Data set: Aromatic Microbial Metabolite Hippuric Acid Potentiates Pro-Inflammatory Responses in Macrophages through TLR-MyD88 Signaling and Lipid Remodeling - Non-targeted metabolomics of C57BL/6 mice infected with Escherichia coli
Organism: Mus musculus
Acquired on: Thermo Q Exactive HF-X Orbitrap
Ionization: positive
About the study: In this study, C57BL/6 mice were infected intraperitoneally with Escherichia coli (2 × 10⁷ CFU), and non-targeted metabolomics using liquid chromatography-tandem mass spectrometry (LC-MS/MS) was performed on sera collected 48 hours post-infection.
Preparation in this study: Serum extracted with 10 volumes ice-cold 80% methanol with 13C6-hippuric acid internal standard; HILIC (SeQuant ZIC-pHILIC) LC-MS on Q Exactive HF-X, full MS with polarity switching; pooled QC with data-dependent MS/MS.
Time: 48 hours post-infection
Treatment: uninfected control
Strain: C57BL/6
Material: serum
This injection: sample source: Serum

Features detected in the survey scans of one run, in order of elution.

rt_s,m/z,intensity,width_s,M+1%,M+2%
125,162.0765,2.7e5,40,-,-
126,122.0815,1.5e6,18,-,-
126,284.2953,3.5e5,43,-,-
126,75.0555,2.5e5,26,-,-
127,61.0400,1.4e6,27,-,-
127,339.3457,3.5e5,49,-,-
128,118.0866,5.8e6,13,-,-
128,355.2850,2.8e5,28,-,-
130,102.1280,3.3e5,32,-,-
132,445.1208,2.9e5,37,-,-
132,524.3942,2.7e5,10,-,-
132,299.1395,2.4e5,22,-,-
134,114.0917,5.2e6,4,-,-
134,330.1705,3.1e5,49,-,-
134,277.2168,2.9e5,39,-,-
134,213.0953,2.9e5,25,-,-
135,332.3316,2.3e5,17,-,-
137,127.0757,3.5e5,47,-,-
137,229.1440,3.4e5,45,-,-
138,263.2375,3.2e5,44,-,-
138,235.1374,2.8e5,30,-,-
138,213.1126,2.5e5,34,-,-
139,524.3950,4.0e5,15,-,-
139,106.0654,2.3e5,17,-,-
141,55.1480,3.4e6,13,-,-
141,496.3240,9.1e5,8,-,-
141,520.3227,8.4e5,9,-,-
141,529.2555,3.2e5,40,-,-
141,520.3118,2.7e5,9,-,-
141,225.1126,2.5e5,12,-,-
142,114.0917,6.2e6,18,-,-
143,85.0650,2.5e5,17,-,-
144,105.0702,5.5e5,51,-,-
144,328.2357,2.4e5,18,-,-
146,419.7756,3.8e5,24,-,-
146,257.1501,2.7e5,21,-,-
147,186.1493,2.4e5,18,-,-
148,225.1127,2.4e5,18,-,-
151,127.1121,2.7e5,47,-,-
151,105.1107,2.7e5,19,-,-
151,213.1491,2.6e5,19,-,-
151,496.2514,2.3e5,9,-,-
151,131.0706,2.3e5,45,-,-
151,215.1283,2.3e5,28,-,-
152,301.2168,4.9e5,48,-,-
152,235.1698,3.0e5,37,-,-
152,297.2430,2.6e5,28,-,-
153,221.1703,2.3e6,28,-,-
153,538.2820,4.7e5,38,-,-
153,126.0223,4.0e5,43,-,-
154,100.0760,1.0e6,82,-,-
154,332.1861,4.2e5,130,-,-
154,599.3912,2.6e5,25,-,-
155,114.0917,5.7e6,7,-,-
155,55.1481,4.4e6,19,-,-
155,272.1861,2.1e6,25,20,-
155,520.3226,9.5e5,16,-,-
155,256.8511,4.7e5,58,-,-
155,536.3720,3.6e5,37,-,-
155,474.1962,3.1e5,35,-,-
155,149.1329,2.7e5,19,-,-
155,555.3652,2.6e5,27,-,-
155,585.2718,2.4e5,10,-,-
156,481.2822,5.8e6,38,-,-
156,239.1493,1.7e6,238,-,-
156,527.2971,8.3e5,24,-,-
156,384.7727,5.3e5,18,-,-
156,482.2948,5.1e5,30,37,-
156,143.0819,5.0e5,185,-,-
156,427.3621,3.4e5,11,-,-
156,496.4304,3.3e5,8,-,-
156,147.1172,3.3e5,30,-,-
156,51.3622,2.9e5,22,-,-
156,136.1053,2.7e5,37,-,-
156,520.4370,2.6e5,31,-,-
156,192.1387,2.6e5,17,-,-
157,104.1073,5.1e6,20,-,-
157,118.0866,4.5e6,32,-,-
157,246.2069,1.3e6,28,-,-
157,86.0967,6.6e5,37,-,-
157,221.6720,5.8e5,18,-,-
157,442.2904,3.7e5,21,-,-
157,500.2854,3.5e5,21,-,-
157,163.1122,3.0e5,17,-,-
157,518.3357,2.8e5,13,-,-
157,496.3040,2.6e5,17,-,-
158,514.2845,1.3e6,38,-,-
158,242.1756,4.2e5,30,-,-
158,518.2959,3.7e5,30,-,-
158,383.2182,3.2e5,28,-,-
158,401.3465,3.0e5,12,-,-
160,482.2850,8.0e5,41,-,-
160,192.0694,6.3e5,22,-,-
160,441.3332,3.1e5,22,-,-
160,571.3604,3.1e5,38,-,-
160,385.2746,2.9e5,32,-,-
160,209.1542,2.5e5,20,-,-
160,106.0655,2.4e5,15,-,-
161,212.1497,2.4e6,56,11,-
161,149.1176,1.7e6,144,-,-
161,73.0650,1.1e6,150,-,-
161,399.2513,4.7e5,156,-,-
161,122.0968,4.7e5,19,-,-
161,247.2103,3.0e5,19,-,-
161,293.1915,2.6e5,36,-,-
162,175.0871,2.0e6,17,12,-
162,117.0913,3.6e5,9,-,-
162,420.3197,3.4e5,28,-,-
162,239.1284,3.3e5,46,-,-
163,194.0818,3.4e6,15,-,-
163,499.2927,2.2e6,38,18,-
163,133.0863,9.2e5,56,-,-
163,59.2574,5.9e5,34,-,-
163,53.3633,5.0e5,26,-,-
163,478.3302,4.9e5,10,-,-
163,248.2226,4.8e5,19,-,-
163,55.1487,3.8e5,8,-,-
163,510.3927,3.5e5,12,-,-
163,551.3911,3.3e5,38,-,-
163,496.2512,3.3e5,9,-,-
164,526.2938,2.0e6,22,-,-
164,496.3577,1.4e6,20,-,-
164,482.2746,1.0e6,36,-,-
164,357.2792,7.2e5,44,-,-
164,520.3705,5.0e5,34,-,-
164,283.1754,4.9e5,29,-,-
164,147.0556,4.3e5,37,-,-
164,329.0058,4.3e5,47,-,-
164,536.3253,4.2e5,11,-,-
164,53.3637,3.8e5,29,-,-
164,125.0002,3.8e5,26,-,-
164,111.0444,3.6e5,79,-,-
164,205.0864,3.5e5,16,-,-
164,169.1227,3.4e5,69,-,-
164,520.4381,3.0e5,17,-,-
164,520.2458,2.7e5,17,-,-
164,142.0852,2.3e5,28,-,-
165,478.2938,2.9e6,21,45,-
165,124.0850,1.9e6,34,-,-
165,60.4812,1.2e6,48,-,-
165,426.3584,1.1e6,45,-,-
165,511.3599,1.1e6,29,44,-
165,480.3093,9.6e5,31,36,-
165,166.1442,8.8e5,140,-,-
165,570.3570,6.3e5,28,-,-
165,58.3739,5.7e5,35,-,-
165,368.2804,4.9e5,12,-,-
165,58.3744,4.5e5,32,-,-
165,544.3161,3.4e5,12,-,-
166,55.1483,5.1e6,25,-,-
166,494.3252,4.9e6,28,27,34
166,57.8150,4.3e6,15,-,-
166,482.3250,2.6e6,24,25,-
166,468.3094,2.5e6,17,23,-
166,124.0835,2.4e6,34,-,-
166,502.2936,2.1e6,29,36,-
166,130.0835,2.1e6,45,-,-
166,130.0850,1.7e6,34,-,-
166,55.2594,1.7e6,35,-,-
166,57.9260,1.6e6,45,-,-
166,546.3467,1.6e6,32,21,-
166,482.3615,1.5e6,27,36,-
166,55.2599,1.3e6,31,-,-
166,256.1759,1.2e6,103,20,-
166,370.2958,1.2e6,19,-,-
166,57.9265,1.1e6,34,-,-
166,523.3501,1.1e6,32,-,-
166,540.3669,9.8e5,9,-,-
166,508.3409,8.8e5,19,-,-
166,60.4817,8.4e5,46,-,-
166,424.3063,6.8e5,13,-,-
166,424.3428,6.1e5,15,-,-
166,560.3356,6.0e5,9,-,-
166,124.3343,6.0e5,35,-,-
166,130.3343,5.9e5,35,-,-
166,124.3358,5.4e5,31,-,-
166,63.1483,4.7e5,45,-,-
166,130.3359,4.5e5,31,-,-
166,549.3755,4.4e5,15,-,-
166,59.2579,4.4e5,26,-,-
166,136.0835,4.2e5,49,-,-
166,193.1228,4.2e5,19,-,-
167,57.8146,6.1e6,9,-,-
167,105.0338,6.0e6,4,-,-
167,512.3357,3.9e6,6,25,-
167,124.0857,3.7e6,6,-,-
167,102.0916,2.8e6,7,-,-
167,316.2488,2.4e6,4,-,-
167,148.0430,2.1e6,3,-,-
167,130.0866,1.9e6,29,-,-
167,83.0606,1.8e6,141,-,-
167,391.2847,1.8e6,8,33,-
167,50.5444,1.8e6,6,-,-
167,50.5448,1.6e6,6,-,-
167,167.1071,1.5e6,6,-,-
167,337.2531,1.3e6,10,-,-
167,342.2644,1.3e6,7,-,-
167,302.1967,1.1e6,29,-,-
167,535.3220,1.1e6,25,-,-
167,328.2124,1.1e6,4,-,-
167,328.2486,1.1e6,4,-,-
167,344.2801,9.0e5,8,-,-
167,508.3773,9.0e5,25,-,-
167,229.1552,7.1e5,6,-,-
167,203.1783,6.8e5,3,-,-
167,124.0527,6.3e5,6,-,-
167,524.3949,5.7e5,21,-,-
167,94.0654,5.4e5,6,-,-
167,228.1235,5.4e5,7,-,-
167,584.3359,5.3e5,16,-,-
167,434.2390,4.2e5,6,-,-
167,485.3595,3.8e5,32,-,-
167,539.3912,3.6e5,32,-,-
167,127.0869,3.6e5,17,-,-
167,173.1653,3.5e5,59,-,-
167,60.5931,2.9e5,35,-,-
167,131.3425,2.8e5,32,-,-
167,260.1498,2.6e5,12,-,-
167,133.3313,2.5e5,26,-,-
169,159.0921,4.1e6,4,13,-
169,150.0587,3.9e6,3,-,-
169,302.2152,3.9e6,4,-,-
169,288.2174,3.5e6,4,-,-
169,136.0397,3.4e6,7,-,-
169,190.0503,2.8e6,4,-,-
169,251.0490,2.5e6,4,-,-
169,314.2330,2.3e6,4,-,-
169,118.0654,2.1e6,6,-,-
169,177.0663,1.8e6,3,-,-
169,86.0603,1.8e6,7,-,-
169,172.0972,1.7e6,6,-,-
169,148.0608,1.7e6,4,-,-
169,174.0554,1.6e6,4,-,-
169,229.0976,1.5e6,4,-,-
169,127.0393,1.4e6,7,-,-
169,146.0604,1.4e6,7,-,-
169,286.2018,1.3e6,4,-,-
169,146.0815,1.3e6,4,-,-
169,358.2593,1.2e6,4,-,-
169,196.0643,1.1e6,6,-,-
169,276.1988,1.1e6,6,-,-
169,366.1553,1.1e6,4,-,-
169,232.1184,1.0e6,8,-,-
169,386.2908,9.6e5,6,-,-
169,312.2174,9.6e5,6,-,-
169,223.1697,8.7e5,7,-,-
169,360.2749,7.7e5,4,-,-
169,107.0858,7.7e5,9,-,-
169,84.0810,6.8e5,8,-,-
169,353.2481,6.7e5,13,-,-
169,132.0811,6.4e5,7,-,-
169,80.0497,6.2e5,18,-,-
169,161.1329,5.7e5,6,-,-
169,81.0701,5.0e5,8,-,-
169,185.1177,4.7e5,13,-,-
169,371.2586,4.6e5,11,-,-
169,149.0965,4.6e5,12,-,-
169,179.1435,4.5e5,9,-,-
169,156.1023,4.2e5,15,-,-
169,496.3059,3.9e5,16,-,-
169,215.1396,3.7e5,7,-,-
169,337.2743,2.8e5,36,-,-
169,595.3502,2.5e5,19,-,-
169,85.0650,2.4e5,32,-,-
169,191.1434,2.3e5,10,-,-
170,201.1027,4.9e6,4,21,-
170,154.0696,4.7e6,7,12,-
170,231.1345,3.1e6,4,-,-
170,130.0655,2.7e6,6,-,-
170,205.0976,2.1e6,4,-,-
170,209.1177,1.9e6,6,-,-
170,243.1076,1.8e6,4,-,-
170,144.0659,1.6e6,8,-,-
170,462.1978,1.6e6,4,-,-
170,152.0710,1.4e6,6,-,-
170,188.0922,1.4e6,6,-,-
170,130.0502,1.3e6,6,-,-
170,204.1235,1.3e6,10,-,-
170,190.0867,1.1e6,3,-,-
170,168.0660,1.1e6,6,-,-
170,151.0870,9.4e5,7,-,-
170,231.0439,9.4e5,6,-,-
170,168.0755,8.1e5,4,-,-
170,177.0874,6.3e5,4,-,-
170,585.2717,6.2e5,7,-,-
170,478.2633,5.2e5,43,-,-
170,400.2449,3.3e5,67,-,-
170,330.2278,2.9e5,10,-,-
171,243.0981,4.4e6,4,-,-
171,125.0713,1.8e6,6,-,-
171,81.0337,1.0e6,3,-,-
171,99.0443,9.7e5,7,-,-
171,117.0549,8.2e5,4,-,-
171,237.1853,7.0e5,7,-,-
171,207.1748,5.6e5,10,-,-
171,106.0654,4.6e5,7,-,-
171,271.0752,4.5e5,4,-,-
171,225.1854,4.0e5,9,-,-
171,330.1705,3.2e5,122,-,-
171,189.1643,3.0e5,10,-,-
171,98.0603,2.9e5,17,-,-
171,337.2599,2.5e5,4,-,-
172,116.0709,6.3e6,6,-,-
172,530.2941,1.1e6,9,27,-
172,279.1344,5.4e5,17,-,-
172,332.2436,5.3e5,8,-,-
172,502.3287,4.7e5,20,-,-
172,115.0505,4.4e5,4,-,-
172,231.1418,3.5e5,8,-,-
172,261.1449,3.4e5,4,-,-
172,153.1278,2.4e5,91,-,-
172,483.2776,2.3e5,6,-,-
173,263.1032,4.6e5,7,-,-
173,226.1442,3.9e5,7,-,-
173,239.1283,3.1e5,15,-,-
173,129.0661,2.7e5,6,-,-
173,216.1236,2.7e5,19,-,-
173,243.1345,2.7e5,4,-,-
173,701.5602,2.6e5,17,-,-
174,169.0612,4.8e6,9,7,-
174,57.8150,2.5e6,16,-,-
174,109.0321,1.9e6,9,-,-
174,158.0816,6.0e5,13,-,-
174,88.0396,4.2e5,19,-,-
174,269.1388,3.7e5,8,-,-
174,127.0756,3.6e5,18,-,-
174,117.0913,3.3e5,115,-,-
174,257.1500,3.2e5,112,-,-
175,55.1479,3.9e6,6,-,-
175,248.1683,9.9e5,10,-,-
175,374.2541,3.8e5,11,-,-
175,234.1494,3.4e5,11,-,-
175,126.0553,2.9e5,27,-,-
175,127.1121,2.4e5,113,-,-
176,212.0890,2.8e5,11,-,-
176,105.1106,2.4e5,27,-,-
177,233.0925,1.3e6,9,-,-
177,264.2690,6.3e5,20,-,-
177,520.3226,6.0e5,18,-,-
177,383.2182,3.6e5,113,-,-
177,132.1022,2.6e5,22,-,-
177,177.0663,2.6e5,13,-,-
177,171.1384,2.3e5,80,-,-
177,177.1125,2.3e5,8,-,-
179,55.1481,3.7e6,24,-,-
179,297.1449,3.0e6,10,19,-
179,524.3950,4.0e5,15,-,-
179,245.1137,2.6e5,8,-,-
179,179.1070,2.3e5,31,-,-
180,250.0939,6.4e5,9,-,-
180,329.0056,4.3e5,126,-,-
181,206.0816,4.5e6,9,13,-
181,380.2566,2.7e6,18,20,-
181,160.0972,6.7e5,12,-,-
181,223.1081,4.6e5,7,-,-
181,180.1599,3.8e5,141,-,-
181,378.2410,3.3e5,15,-,-
181,574.3180,2.8e5,33,-,-
182,160.0761,3.0e5,9,-,-
182,93.0702,2.7e5,47,-,-
182,186.1493,2.5e5,59,-,-
183,142.0866,3.7e6,8,9,-
183,151.0618,4.5e5,9,-,-
183,112.0760,3.3e5,37,-,-
183,182.0486,2.8e5,16,-,-
184,217.1188,2.8e6,11,11,-
184,302.1239,9.0e5,9,-,-
184,436.1609,7.8e5,13,24,-
184,102.0553,6.3e5,15,-,-
185,212.1030,2.3e6,11,-,-
185,55.1484,2.1e6,12,-,-
185,146.0604,1.0e6,12,-,-
185,382.2722,6.3e5,31,-,-
185,267.1724,3.5e5,168,-,-
185,243.1020,2.3e5,20,-,-
186,104.1073,4.1e6,10,-,-
186,192.0660,1.5e6,10,10,-
186,258.1705,3.4e5,18,-,-
188,168.0693,3.8e5,81,-,-
188,155.0818,3.7e5,10,-,-
188,211.0971,2.4e5,109,-,-
190,75.0555,3.7e5,81,-,-
190,598.3178,2.4e5,38,-,-
191,164.0922,3.9e5,12,-,-
192,304.2122,4.5e5,13,-,-
192,236.1134,3.1e5,91,-,-
193,153.0662,6.0e6,8,-,-
193,186.0861,4.8e6,30,-,-
193,132.0659,2.9e6,16,5,-
193,212.0895,4.9e5,18,-,-
194,247.1738,7.1e5,15,-,-
194,178.0867,4.3e5,15,-,-
194,176.0380,3.3e5,16,-,-
197,168.1235,5.6e6,11,-,-
197,88.0759,3.6e6,55,6,-
197,190.1079,2.8e6,119,-,-
197,90.0553,8.0e5,22,-,-
198,171.1132,5.7e6,30,-,-
198,113.0348,5.6e6,13,3,-
198,246.1705,5.0e6,18,-,-
